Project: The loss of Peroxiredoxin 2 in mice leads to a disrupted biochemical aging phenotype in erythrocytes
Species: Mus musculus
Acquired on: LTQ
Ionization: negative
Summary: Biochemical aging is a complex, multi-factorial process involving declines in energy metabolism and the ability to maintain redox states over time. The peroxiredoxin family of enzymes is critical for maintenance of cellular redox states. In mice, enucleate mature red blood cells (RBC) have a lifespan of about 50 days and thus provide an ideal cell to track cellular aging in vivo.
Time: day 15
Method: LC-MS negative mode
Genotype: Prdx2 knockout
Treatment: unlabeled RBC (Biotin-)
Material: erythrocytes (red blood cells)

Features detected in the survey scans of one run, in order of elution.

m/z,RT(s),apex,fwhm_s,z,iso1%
430.7,279,1.7e3,5,-,-
483.7,279,1.6e3,4,-,-
247.0,279,1.6e3,3,-,-
509.2,279,1.3e3,4,-,-
435.8,280,2.2e3,12,-,-
491.7,280,2.1e3,3,-,-
546.9,280,1.8e3,7,-,-
667.2,280,1.5e3,4,-,-
274.1,280,1.5e3,7,-,-
811.5,280,1.3e3,4,-,-
670.6,280,1.3e3,3,-,-
415.2,280,3.3e3,3,-,-
302.7,280,2.3e3,3,-,-
634.4,280,2.2e3,2,-,-
598.6,280,2.1e3,6,-,-
434.5,280,2.1e3,4,-,-
482.7,280,1.6e3,4,-,-
468.2,280,1.5e3,5,-,-
562.9,280,1.4e3,2,-,-
347.2,280,1.4e3,4,-,-
498.5,280,1.3e3,4,-,-
288.8,281,1.3e4,3,1,18
437.1,281,2.5e3,5,-,-
405.5,281,1.9e3,5,-,-
355.1,281,1.8e3,6,-,-
718.0,281,1.7e3,3,-,-
360.9,281,1.7e3,5,-,-
743.9,281,1.5e3,5,-,-
380.4,281,1.4e3,4,-,-
520.8,281,1.4e3,5,-,-
560.7,281,1.3e3,3,-,-
316.7,281,4.4e3,9,-,-
315.2,281,4.1e3,7,-,-
542.1,281,3.3e3,6,-,-
273.0,281,3.1e3,9,-,-
363.3,281,2.7e3,2,-,-
196.1,281,2.5e3,23,-,-
348.5,281,2.3e3,4,-,-
427.7,281,2.1e3,5,-,-
409.9,281,1.9e3,6,-,-
